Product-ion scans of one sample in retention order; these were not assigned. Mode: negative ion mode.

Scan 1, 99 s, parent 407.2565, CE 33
202.0788; 100 | 407.2565; 76 | 203.0868; 44 | 325.1840; 32 | 78.9591; 29 | 167.0114; 19 | 110.9853; 16 | 239.2384; 11 | 183.0125; 8 | 61.9885; 7 | 59.0140; 5 | 307.0940; 4 | 148.1484; 3 | 361.3236; 3

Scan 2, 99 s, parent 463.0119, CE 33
202.0788; 100 | 203.0864; 52 | 217.0030; 52 | 59.0139; 29 | 299.0053; 21 | 61.9886; 14 | 146.9665; 11 | 174.9921; 9 | 381.0079; 8 | 378.1595; 6 | 381.2361; 4 | 201.0682; 3 | 399.7860; 3

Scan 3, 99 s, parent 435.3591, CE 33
202.0788; 100 | 203.0860; 52 | 435.3588; 32 | 61.9885; 6 | 389.3545; 6 | 78.9591; 6 | 229.9309; 5 | 59.0141; 5 | 353.1328; 4 | 201.0709; 4 | 375.1674; 4 | 375.9262; 3 | 271.2268; 3 | 408.3542; 3

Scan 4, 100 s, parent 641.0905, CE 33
202.0788; 100 | 203.0859; 55 | 543.0580; 26 | 94.9970; 13 | 61.9886; 6 | 201.0690; 4 | 641.0848; 4 | 105.0184; 4 | 202.1031; 4 | 504.8525; 3 | 90.0706; 3 | 50.9907; 3

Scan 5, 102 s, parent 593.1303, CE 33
202.0788; 100 | 593.1305; 71 | 121.0295; 68 | 203.0862; 50 | 209.0453; 26 | 61.9884; 8 | 201.0704; 7 | 417.0954; 5 | 165.0188; 5 | 65.9043; 4 | 202.0585; 3

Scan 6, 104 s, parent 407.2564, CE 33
202.0788; 100 | 407.2566; 69 | 203.0865; 56 | 325.1855; 35 | 78.9591; 26 | 110.9850; 22 | 167.0110; 21 | 239.2388; 10 | 61.9885; 9 | 183.0129; 7 | 59.0139; 6 | 347.0185; 6 | 247.9863; 5 | 361.3211; 5

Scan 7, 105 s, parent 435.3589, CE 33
202.0788; 100 | 203.0867; 53 | 435.3594; 40 | 61.9885; 10 | 389.3550; 6 | 229.9298; 5 | 384.4385; 3 | 417.3469; 3 | 82.0963; 3 | 153.8927; 3

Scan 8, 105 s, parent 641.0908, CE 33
202.0788; 100 | 203.0866; 50 | 543.0576; 27 | 94.9971; 16 | 61.9885; 7 | 625.0629; 3 | 173.0267; 3 | 155.0137; 3 | 105.0182; 3 | 133.0116; 3 | 641.0861; 3 | 400.6850; 3 | 235.1830; 3

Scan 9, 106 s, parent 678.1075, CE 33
202.0788; 100 | 203.0866; 47 | 678.1041; 38 | 61.9883; 36 | 121.0293; 16 | 209.0460; 10 | 146.9666; 4 | 348.9490; 3

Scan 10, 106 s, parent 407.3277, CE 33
202.0788; 100 | 203.0863; 50 | 325.1838; 37 | 407.3309; 17 | 78.9591; 16 | 167.0116; 11 | 110.9856; 10 | 183.0122; 10 | 59.0140; 9 | 361.3228; 5 | 239.2381; 5 | 201.0700; 5 | 61.9884; 4 | 295.8391; 3

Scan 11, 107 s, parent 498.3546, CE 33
202.0788; 100 | 61.9883; 69 | 203.0865; 52 | 59.0140; 8 | 181.8320; 3 | 99.8699; 3 | 433.3763; 3 | 327.9266; 3 | 407.8796; 3

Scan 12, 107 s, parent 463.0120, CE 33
202.0788; 100 | 203.0863; 40 | 217.0034; 35 | 59.0139; 21 | 299.0064; 13 | 61.9885; 10 | 381.0087; 9 | 174.9927; 7 | 201.0718; 4 | 380.9362; 3 | 202.1032; 3 | 62.0279; 3 | 335.9478; 2 | 91.9902; 2

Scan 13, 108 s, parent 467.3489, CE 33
202.0788; 100 | 203.0862; 51 | 59.0138; 47 | 407.3265; 17 | 61.9885; 9 | 146.9666; 4 | 201.0701; 4 | 202.0587; 3 | 67.0316; 2

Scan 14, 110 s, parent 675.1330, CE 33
202.0788; 100 | 203.0864; 56 | 121.0294; 36 | 593.1281; 24 | 209.0454; 16 | 571.0840; 12 | 675.1285; 12 | 61.9885; 6 | 201.0711; 6 | 202.1031; 3 | 59.0139; 3 | 567.0562; 3 | 120.0907; 3 | 163.1929; 3

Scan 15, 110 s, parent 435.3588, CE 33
202.0788; 100 | 203.0864; 51 | 435.3598; 37 | 61.9885; 10 | 389.3538; 9 | 417.3511; 6 | 201.0718; 4 | 353.2051; 3 | 202.1033; 3 | 228.9272; 3 | 424.0802; 3 | 52.9108; 3 | 229.9297; 3 | 211.9204; 3

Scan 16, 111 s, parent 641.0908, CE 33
202.0788; 100 | 203.0866; 48 | 543.0563; 20 | 94.9970; 12 | 641.0902; 6 | 201.0707; 5 | 202.1030; 3 | 173.0254; 3 | 93.0018; 3 | 66.9671; 3 | 100.0653; 2

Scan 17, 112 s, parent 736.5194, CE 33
202.0788; 100 | 736.5189; 45 | 203.0866; 40 | 61.9885; 6 | 79.9575; 5 | 146.9666; 4 | 119.9470; 4 | 106.9815; 4 | 293.2930; 2 | 361.4258; 2

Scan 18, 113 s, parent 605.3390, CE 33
202.0788; 100 | 203.0865; 55 | 59.0139; 31 | 61.9885; 9 | 201.0701; 6 | 202.0581; 4 | 146.9662; 3 | 128.0528; 2

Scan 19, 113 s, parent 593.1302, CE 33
593.1302; 100 | 121.0296; 83 | 202.0788; 69 | 209.0457; 37 | 203.0864; 30 | 120.0217; 5 | 165.0195; 5 | 417.0969; 5 | 65.9044; 4 | 61.9885; 3 | 313.0710; 3 | 209.0212; 3 | 549.1006; 3 | 201.0708; 3

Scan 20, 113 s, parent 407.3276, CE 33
202.0788; 100 | 203.0863; 55 | 325.1842; 32 | 407.3330; 19 | 183.0121; 6 | 361.3221; 6 | 61.9885; 6 | 78.9592; 5 | 110.9857; 5 | 59.0140; 5 | 167.0124; 5 | 231.0774; 4 | 201.0724; 4 | 202.1032; 4

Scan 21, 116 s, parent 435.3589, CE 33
202.0788; 100 | 203.0865; 51 | 435.3606; 29 | 61.9885; 10 | 389.3549; 9 | 167.9292; 5 | 417.3494; 5 | 59.0139; 4 | 352.9309; 4 | 229.9293; 4 | 201.0724; 3 | 251.1040; 3 | 146.9666; 3 | 170.9160; 3

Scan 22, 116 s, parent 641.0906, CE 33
202.0788; 100 | 203.0865; 62 | 543.0563; 20 | 94.9970; 13 | 61.9885; 7 | 641.0923; 5 | 201.0714; 5 | 105.0171; 4 | 96.9932; 4 | 173.0252; 4 | 202.1034; 4 | 202.0541; 4 | 70.8857; 3 | 83.9991; 3

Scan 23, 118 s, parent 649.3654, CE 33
202.0788; 100 | 203.0862; 53 | 59.0138; 40 | 61.9885; 10 | 146.9657; 4 | 202.1034; 3 | 523.5375; 3 | 409.3771; 2 | 160.1336; 2

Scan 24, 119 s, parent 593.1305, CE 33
593.1295; 100 | 121.0295; 85 | 202.0788; 85 | 203.0865; 46 | 209.0452; 32 | 165.0190; 6 | 120.0216; 6 | 417.0968; 5 | 65.9040; 5 | 61.9884; 4 | 201.0716; 4 | 313.0750; 3 | 505.1055; 3 | 154.9676; 2

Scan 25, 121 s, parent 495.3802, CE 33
202.0788; 100 | 59.0138; 55 | 203.0865; 50 | 435.3604; 29 | 61.9885; 6 | 146.9657; 3 | 495.3755; 3 | 201.0729; 3 | 202.0544; 3 | 217.0029; 3 | 202.1029; 3 | 413.2250; 3 | 389.3486; 3 | 417.3477; 3

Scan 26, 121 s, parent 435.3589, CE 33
202.0788; 100 | 203.0865; 54 | 435.3605; 32 | 201.0704; 7 | 61.9884; 5 | 389.3547; 5 | 417.3489; 4 | 353.2021; 3 | 202.0587; 3 | 325.6783; 3 | 315.6954; 3 | 416.4074; 2 | 62.9062; 2

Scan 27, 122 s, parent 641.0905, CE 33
202.0788; 100 | 203.0865; 59 | 543.0573; 20 | 94.9973; 9 | 61.9885; 4 | 105.0174; 4 | 201.0712; 3 | 173.0257; 3 | 59.0140; 3 | 641.0919; 3 | 287.8941; 3 | 433.0197; 3 | 202.0543; 3 | 68.9964; 2

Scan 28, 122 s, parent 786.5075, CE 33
202.0788; 100 | 203.0862; 54 | 786.5023; 19 | 201.0715; 4 | 202.1032; 4 | 283.2626; 4 | 140.1746; 3 | 174.9691; 3 | 461.0083; 2

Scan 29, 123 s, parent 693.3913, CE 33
202.0788; 100 | 203.0866; 58 | 59.0139; 52 | 61.9886; 6 | 119.9763; 6 | 201.0720; 5 | 343.0252; 4 | 146.9670; 3

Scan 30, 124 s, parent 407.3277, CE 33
202.0788; 100 | 203.0865; 52 | 325.1836; 30 | 61.9885; 9 | 183.0129; 6 | 119.9765; 5 | 59.0139; 5 | 201.0696; 4 | 361.3198; 4 | 331.6748; 3 | 389.3147; 3 | 85.9975; 3 | 221.1524; 3 | 201.8496; 3

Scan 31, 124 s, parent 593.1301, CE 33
202.0788; 100 | 593.1298; 46 | 203.0871; 44 | 121.0297; 42 | 209.0455; 18 | 61.9888; 6 | 201.0695; 4 | 119.9758; 4 | 83.0686; 3 | 175.0227; 3

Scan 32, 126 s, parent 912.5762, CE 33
202.0788; 100 | 203.0867; 55 | 303.2347; 17 | 838.5366; 8 | 59.0140; 7 | 119.9762; 4 | 146.9667; 4 | 327.2339; 3 | 202.1034; 3 | 568.0173; 3 | 391.8798; 3 | 89.1026; 3 | 333.7772; 3

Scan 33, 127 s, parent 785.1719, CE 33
202.0788; 100 | 203.0867; 57 | 121.0296; 29 | 785.1633; 19 | 209.0451; 18 | 61.9886; 5 | 313.0732; 5 | 201.0704; 5 | 120.0221; 4 | 747.9232; 3 | 154.8430; 3 | 285.9581; 3 | 168.0531; 3

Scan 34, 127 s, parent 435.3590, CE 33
202.0788; 100 | 203.0866; 47 | 435.3598; 27 | 61.9884; 6 | 389.3560; 6 | 119.9760; 4 | 258.0662; 3 | 202.1028; 3 | 201.0702; 3 | 58.9163; 3

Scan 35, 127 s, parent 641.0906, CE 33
202.0788; 100 | 203.0864; 53 | 543.0560; 28 | 94.9970; 14 | 119.9758; 7 | 61.9883; 5 | 105.0172; 5 | 173.0244; 4 | 561.0781; 3 | 119.1246; 3

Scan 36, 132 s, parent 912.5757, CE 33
202.0788; 100 | 203.0864; 54 | 303.2325; 14 | 838.5389; 12 | 119.9764; 7 | 59.0139; 7 | 283.2441; 5 | 912.5846; 3 | 220.1373; 3 | 242.2341; 3 | 264.1590; 2

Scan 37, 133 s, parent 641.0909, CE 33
202.0788; 100 | 203.0867; 53 | 543.0546; 20 | 94.9972; 14 | 641.0837; 6 | 119.9761; 5 | 201.0712; 4 | 561.0665; 3 | 202.1032; 3 | 607.5368; 3 | 315.7787; 3 | 61.9883; 3 | 105.0180; 3 | 106.0771; 3

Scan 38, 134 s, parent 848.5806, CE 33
202.0788; 100 | 203.0865; 57 | 774.5417; 13 | 848.5747; 8 | 303.2341; 6 | 61.9886; 6 | 59.0139; 4 | 201.0723; 4 | 202.1031; 3 | 327.2354; 3 | 108.9451; 3 | 74.1062; 3

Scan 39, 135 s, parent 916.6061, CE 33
202.0788; 100 | 203.0869; 45 | 61.9884; 11 | 303.2335; 6 | 842.5707; 6 | 59.0140; 3 | 331.2654; 3 | 201.0708; 3 | 200.9066; 2 | 55.0192; 2 | 51.9572; 2

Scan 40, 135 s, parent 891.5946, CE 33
202.0788; 100 | 203.0867; 49 | 61.9884; 28 | 817.5606; 8 | 59.0140; 4 | 78.9592; 3 | 281.2484; 3 | 234.2636; 2 | 94.9271; 2

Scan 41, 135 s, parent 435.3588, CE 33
202.0788; 100 | 203.0866; 56 | 435.3603; 25 | 110.9853; 13 | 78.9592; 13 | 61.9885; 8 | 417.3510; 7 | 389.3520; 5 | 201.0721; 4 | 202.1032; 4 | 374.9015; 3 | 392.9202; 3 | 346.3008; 3 | 63.9086; 2

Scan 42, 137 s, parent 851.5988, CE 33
202.0788; 100 | 203.0862; 47 | 778.5721; 14 | 303.2320; 14 | 61.9885; 11 | 59.0140; 9 | 492.3448; 6 | 78.9593; 4 | 79.0841; 3 | 83.9113; 3

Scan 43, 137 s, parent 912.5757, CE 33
202.0788; 100 | 203.0865; 50 | 303.2335; 19 | 838.5470; 12 | 59.0139; 9 | 61.9884; 6 | 327.2352; 5 | 78.9588; 4 | 283.2445; 4 | 201.0723; 3 | 202.1030; 3 | 146.9661; 3 | 744.9656; 3 | 119.9763; 3

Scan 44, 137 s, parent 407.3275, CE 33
202.0788; 100 | 203.0863; 47 | 407.3246; 22 | 325.1843; 21 | 61.9884; 7 | 361.3255; 6 | 59.0138; 6 | 201.0711; 6 | 183.0125; 5

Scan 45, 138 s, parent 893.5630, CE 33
202.0788; 100 | 61.9883; 57 | 203.0866; 53 | 819.5719; 12 | 303.2338; 4 | 59.0142; 4 | 201.0710; 4 | 68.0115; 4 | 529.4128; 3 | 307.2664; 3 | 588.4298; 3 | 415.8680; 3

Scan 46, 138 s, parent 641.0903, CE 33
202.0788; 100 | 203.0863; 52 | 543.0555; 28 | 94.9973; 14 | 61.9885; 7 | 641.0922; 6 | 173.0252; 5 | 322.4016; 4 | 105.0172; 3 | 57.0148; 3 | 99.9223; 3 | 59.0139; 3 | 260.8096; 3

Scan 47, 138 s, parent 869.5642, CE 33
202.0788; 100 | 61.9883; 78 | 203.0862; 57 | 869.5722; 13 | 303.2332; 11 | 59.0141; 9 | 795.5636; 7 | 304.2370; 6 | 78.9592; 5 | 201.0711; 5 | 281.2491; 5 | 283.2657; 4 | 490.0142; 4 | 504.7471; 3

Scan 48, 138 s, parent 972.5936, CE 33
202.0788; 100 | 141.0168; 52 | 203.0861; 48 | 59.0139; 38 | 61.9883; 7 | 202.1028; 3 | 152.1545; 3 | 627.5507; 3 | 161.8929; 3 | 928.0745; 3 | 71.0106; 3 | 192.0769; 3

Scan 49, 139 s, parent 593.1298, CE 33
202.0788; 100 | 593.1296; 59 | 203.0863; 52 | 121.0295; 51 | 209.0453; 28 | 146.9656; 4 | 61.9884; 4 | 234.9020; 3 | 202.0581; 2

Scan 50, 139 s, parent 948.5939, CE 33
202.0788; 100 | 141.0170; 60 | 59.0138; 55 | 203.0863; 51 | 61.9884; 5 | 201.0710; 4 | 199.2337; 3 | 67.9280; 3

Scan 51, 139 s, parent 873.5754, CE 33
202.0788; 100 | 203.0866; 49 | 61.9885; 9 | 873.5805; 4 | 816.5506; 4 | 607.5581; 4 | 325.3125; 4 | 201.0693; 3 | 94.0966; 3 | 695.6547; 3 | 187.7996; 3 | 269.2298; 3 | 348.7119; 3 | 164.9704; 3

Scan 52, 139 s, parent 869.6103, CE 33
61.9884; 100 | 202.0788; 90 | 203.0869; 48 | 303.2321; 13 | 795.5771; 12 | 304.2375; 10 | 283.2641; 9 | 59.0140; 6 | 284.2675; 4 | 281.2469; 4 | 311.7134; 3 | 78.9590; 3 | 202.0566; 3

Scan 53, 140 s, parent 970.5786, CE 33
202.0788; 100 | 203.0866; 46 | 141.0168; 41 | 59.0139; 40 | 61.9885; 9 | 201.0705; 4 | 352.6538; 3 | 676.4346; 3 | 76.0831; 3 | 63.9437; 3

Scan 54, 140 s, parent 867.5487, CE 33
202.0788; 100 | 61.9883; 82 | 203.0866; 48 | 303.2325; 46 | 793.5554; 43 | 304.2366; 28 | 281.2487; 25 | 59.0138; 24 | 282.2517; 18 | 78.9592; 11 | 259.2432; 6 | 260.2462; 4 | 201.0721; 4 | 335.8633; 4

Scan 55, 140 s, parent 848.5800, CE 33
202.0788; 100 | 203.0861; 50 | 775.5530; 9 | 303.2335; 9 | 792.5494; 7 | 59.0141; 7 | 281.2478; 5 | 91.0082; 4 | 808.8137; 4 | 78.9593; 4 | 61.9886; 4 | 809.4454; 4 | 203.1667; 3 | 201.0696; 3

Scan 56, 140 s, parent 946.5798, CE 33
202.0788; 100 | 141.0169; 64 | 59.0138; 53 | 203.0863; 48 | 116.9288; 7 | 116.9722; 4 | 202.1032; 3 | 343.9955; 3 | 832.8567; 3 | 61.9884; 3 | 442.9775; 3 | 233.1266; 3 | 517.3633; 3 | 359.1656; 3

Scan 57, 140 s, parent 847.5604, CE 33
202.0788; 100 | 203.0868; 54 | 847.5604; 19 | 303.2339; 9 | 790.5464; 5 | 141.1589; 4 | 645.9847; 3 | 436.5011; 3 | 490.5230; 3

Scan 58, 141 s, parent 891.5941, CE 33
202.0788; 100 | 203.0867; 50 | 61.9884; 48 | 818.5681; 42 | 303.2340; 22 | 59.0138; 20 | 327.2341; 12 | 283.2637; 12 | 307.2649; 10 | 78.9593; 9 | 279.2341; 9 | 168.0430; 7 | 201.0721; 6 | 305.2480; 6

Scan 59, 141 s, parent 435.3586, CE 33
202.0788; 100 | 203.0867; 41 | 435.3600; 34 | 78.9590; 14 | 61.9884; 8 | 110.9851; 7 | 389.3546; 6 | 201.0713; 4 | 58.0231; 4 | 167.9292; 3 | 229.9288; 3 | 123.9463; 3 | 226.1831; 3 | 235.0487; 3

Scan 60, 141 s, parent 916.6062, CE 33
202.0788; 100 | 203.0865; 42 | 61.9884; 12 | 303.2328; 8 | 842.5532; 6 | 327.2363; 5 | 59.0137; 4 | 202.1028; 4 | 201.0697; 3 | 78.9589; 3 | 818.4034; 3 | 836.5126; 3 | 116.9208; 3

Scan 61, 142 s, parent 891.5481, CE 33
202.0788; 100 | 61.9884; 75 | 203.0867; 55 | 817.5625; 31 | 281.2500; 15 | 59.0139; 13 | 327.2353; 8 | 282.2538; 7 | 78.9588; 6 | 283.2425; 6 | 328.2345; 5 | 279.2349; 5 | 816.5441; 4 | 81.0415; 4

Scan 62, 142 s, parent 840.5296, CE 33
202.0788; 100 | 303.2331; 82 | 766.5397; 56 | 203.0866; 52 | 255.2332; 46 | 59.0138; 23 | 790.5421; 15 | 78.9594; 13 | 259.2433; 7 | 279.2338; 6 | 224.0697; 6 | 61.9886; 5 | 480.3032; 4 | 607.5455; 4

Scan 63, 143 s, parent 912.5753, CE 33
202.0788; 100 | 203.0862; 54 | 303.2326; 11 | 61.9884; 7 | 59.0140; 6 | 912.5768; 6 | 146.9662; 5 | 201.0714; 4 | 202.1029; 4 | 838.5292; 4 | 171.9614; 3 | 703.6276; 3

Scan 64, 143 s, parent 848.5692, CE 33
202.0788; 100 | 203.0865; 53 | 848.5687; 25 | 774.5438; 13 | 59.0139; 8 | 78.9591; 7 | 303.2331; 6 | 791.5517; 6 | 201.0717; 5 | 255.2338; 4 | 122.9801; 4 | 458.2430; 3 | 721.5570; 3 | 367.9534; 3

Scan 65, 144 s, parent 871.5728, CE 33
202.0788; 100 | 61.9883; 79 | 203.0864; 42 | 871.5768; 14 | 279.2339; 6 | 201.0716; 5 | 332.8275; 3 | 202.0554; 3 | 376.1790; 3 | 607.5457; 3 | 526.9016; 3 | 423.2868; 3

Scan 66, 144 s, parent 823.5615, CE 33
202.0788; 100 | 203.0870; 50 | 823.5612; 22 | 303.2331; 16 | 255.2331; 7 | 766.5431; 7 | 61.9884; 6 | 749.5218; 3 | 59.0139; 3 | 579.0426; 3 | 78.9593; 3 | 182.0615; 2 | 158.0908; 2

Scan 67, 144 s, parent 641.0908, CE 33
202.0788; 100 | 203.0865; 59 | 543.0544; 24 | 94.9971; 11 | 61.9886; 5 | 641.0902; 4 | 74.9910; 4 | 105.0180; 4 | 201.0707; 3 | 520.0206; 3 | 270.1003; 3 | 174.0543; 3 | 202.1027; 3 | 117.9627; 3

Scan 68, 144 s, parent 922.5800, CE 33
202.0788; 100 | 141.0171; 83 | 59.0139; 73 | 203.0871; 49 | 116.9727; 17 | 116.9288; 14 | 61.9887; 3 | 201.0716; 3 | 452.1712; 3 | 79.9740; 3 | 86.0540; 3 | 133.9484; 3 | 732.0123; 3 | 382.2833; 3

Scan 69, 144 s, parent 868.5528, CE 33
61.9883; 100 | 202.0788; 74 | 303.2330; 63 | 794.5687; 55 | 203.0867; 39 | 59.0138; 31 | 283.2641; 28 | 305.2481; 23 | 78.9589; 15 | 281.2487; 14 | 304.2372; 9 | 331.2651; 8 | 259.2433; 7 | 168.0435; 5

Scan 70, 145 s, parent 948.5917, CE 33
59.0138; 100 | 141.0169; 99 | 202.0788; 86 | 203.0866; 43 | 61.9884; 9 | 201.0720; 4 | 202.0541; 3 | 116.9720; 3 | 70.9820; 3 | 554.6887; 3 | 250.0022; 2

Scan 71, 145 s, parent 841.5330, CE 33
767.5420; 100 | 202.0788; 68 | 303.2328; 63 | 304.2365; 55 | 255.2331; 46 | 203.0863; 42 | 61.9884; 40 | 59.0138; 39 | 256.2374; 23 | 78.9592; 18 | 168.0435; 9 | 259.2436; 8 | 766.5382; 7 | 791.5441; 5

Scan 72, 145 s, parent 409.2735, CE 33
61.9884; 100 | 202.0788; 86 | 203.0865; 43 | 78.9591; 25 | 110.9852; 18 | 393.2791; 16 | 353.2475; 13 | 335.2386; 10 | 59.0140; 5

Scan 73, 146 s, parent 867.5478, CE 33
61.9883; 100 | 202.0788; 40 | 793.5563; 26 | 303.2329; 23 | 203.0864; 22 | 304.2360; 15 | 59.0139; 14 | 281.2487; 14 | 282.2525; 9 | 78.9590; 7 | 305.2479; 3 | 168.0434; 3 | 792.5457; 3 | 259.2433; 2

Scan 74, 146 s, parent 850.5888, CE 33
202.0788; 100 | 203.0866; 59 | 303.2335; 13 | 777.5648; 10 | 304.2357; 7 | 61.9883; 7 | 305.2479; 6 | 78.9591; 6 | 59.0138; 4 | 201.0710; 4 | 578.6755; 4 | 97.9365; 4 | 420.9048; 4 | 255.2323; 3

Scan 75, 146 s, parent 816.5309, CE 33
202.0788; 100 | 203.0863; 57 | 303.2327; 32 | 766.5388; 24 | 816.5356; 22 | 255.2329; 12 | 78.9592; 5 | 201.0721; 4 | 281.2458; 3 | 590.9268; 3 | 147.0839; 3 | 757.0404; 3 | 52.0676; 3 | 109.0403; 3

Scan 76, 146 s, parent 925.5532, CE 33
202.0788; 100 | 61.9884; 93 | 203.0859; 53 | 143.9915; 47 | 119.9470; 16 | 119.9761; 16 | 59.0140; 8 | 116.9726; 6 | 116.9285; 6 | 141.0166; 5 | 201.0696; 5 | 173.0757; 4 | 330.0498; 4 | 392.1580; 4

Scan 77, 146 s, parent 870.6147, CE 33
202.0788; 100 | 61.9883; 92 | 203.0864; 49 | 59.0139; 13 | 796.5827; 13 | 305.2472; 7 | 303.2341; 6 | 304.2356; 6 | 283.2635; 5 | 287.3586; 4 | 281.2498; 4 | 202.1030; 4 | 808.8785; 4 | 279.2339; 3

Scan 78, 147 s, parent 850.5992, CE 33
202.0788; 100 | 203.0866; 49 | 776.5505; 25 | 303.2332; 25 | 59.0140; 10 | 78.9591; 8 | 327.2325; 6 | 304.2376; 5 | 281.2452; 4 | 186.1337; 3 | 255.2324; 3 | 508.0971; 3 | 381.3608; 3 | 205.1996; 3

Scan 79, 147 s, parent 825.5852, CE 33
202.0788; 100 | 203.0866; 56 | 303.2326; 35 | 752.5532; 24 | 59.0139; 16 | 305.2485; 9 | 766.5372; 9 | 78.9593; 8 | 304.2388; 6 | 61.9887; 5 | 802.9299; 4 | 241.2202; 4 | 255.2338; 4 | 201.0715; 4

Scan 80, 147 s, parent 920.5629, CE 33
202.0788; 100 | 141.0170; 60 | 203.0864; 59 | 59.0139; 52 | 61.9885; 6 | 684.6543; 3 | 704.8667; 3 | 108.8864; 3 | 202.0568; 2

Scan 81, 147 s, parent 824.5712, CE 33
202.0788; 100 | 824.5678; 60 | 203.0864; 57 | 303.2333; 50 | 750.5436; 35 | 59.0138; 15 | 767.5378; 13 | 78.9593; 12 | 304.2365; 10 | 464.3110; 8 | 255.2347; 6 | 201.0698; 5 | 256.2360; 5 | 259.2429; 4

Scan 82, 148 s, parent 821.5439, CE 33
202.0788; 100 | 203.0860; 58 | 821.5446; 19 | 303.2343; 11 | 764.5297; 8 | 253.2159; 4 | 201.0706; 3 | 289.9914; 3 | 527.6857; 3 | 61.9886; 3 | 99.0981; 3 | 408.0878; 3

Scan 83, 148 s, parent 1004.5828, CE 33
202.0788; 100 | 141.0171; 68 | 59.0138; 59 | 203.0868; 52 | 223.0202; 22 | 194.0131; 11 | 61.9885; 10 | 116.9730; 4 | 222.9516; 4 | 116.9283; 4 | 338.3195; 3 | 55.0064; 3

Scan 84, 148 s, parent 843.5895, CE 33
61.9883; 100 | 202.0788; 21 | 203.0864; 9 | 769.5537; 6 | 303.2321; 3 | 304.2357; 3 | 59.0138; 3 | 279.2332; 2 | 255.2322; 2

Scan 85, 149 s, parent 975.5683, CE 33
194.0129; 100 | 202.0788; 69 | 203.0868; 32 | 124.0076; 15 | 141.0172; 8 | 61.9884; 8 | 80.9654; 6 | 59.0140; 4 | 201.0712; 3 | 183.0668; 3 | 607.5040; 3 | 79.9573; 3 | 543.2937; 3

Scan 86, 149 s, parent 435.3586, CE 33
202.0788; 100 | 203.0863; 62 | 435.3598; 35 | 389.3529; 7 | 61.9884; 6 | 78.9589; 5 | 417.3506; 5 | 110.9856; 3

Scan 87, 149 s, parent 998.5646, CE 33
202.0788; 100 | 194.0129; 69 | 203.0868; 50 | 217.0032; 37 | 59.0139; 14 | 61.9886; 11 | 124.0073; 9 | 218.0072; 6 | 174.9929; 5 | 201.0719; 5 | 119.9472; 4 | 106.9818; 3 | 276.0008; 3

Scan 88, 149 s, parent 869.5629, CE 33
61.9883; 100 | 202.0788; 60 | 203.0860; 30 | 795.5699; 24 | 59.0138; 19 | 305.2476; 17 | 303.2331; 15 | 304.2370; 11 | 306.2516; 9 | 281.2486; 8 | 78.9591; 7 | 283.2632; 6 | 284.2676; 5 | 282.2518; 5

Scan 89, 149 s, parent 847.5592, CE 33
202.0788; 100 | 203.0866; 49 | 847.5626; 27 | 61.9884; 14 | 790.5403; 11 | 279.2334; 10 | 303.2333; 9 | 255.2334; 6 | 327.2316; 6 | 78.9586; 4 | 146.0844; 3 | 293.1106; 3 | 53.9931; 3 | 62.0817; 3

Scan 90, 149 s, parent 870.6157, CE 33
61.9884; 100 | 202.0788; 96 | 203.0863; 49 | 59.0138; 7 | 305.2473; 5 | 283.2625; 4 | 204.1147; 4 | 684.6732; 4 | 279.2335; 3 | 199.9668; 3 | 81.0584; 3

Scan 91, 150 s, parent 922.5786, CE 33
141.0169; 100 | 59.0138; 89 | 202.0788; 25 | 203.0866; 13 | 116.9288; 4 | 116.9727; 3 | 303.2333; 2

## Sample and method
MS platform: Thermo Orbitrap Exploris 120
This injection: run type: pooled QC; material: Colon; chromatography: HILIC; ACQUITY UPLC BEH Amide (150 x 2.1 mm, 1.7 μm)
Project: The colon tissues from TIGARf/f mice,DSS-induced TIGARf/f mice,TIGARf/fVil1-Cre mice and DSS-induced TIGARf/fVil1-Cre mice
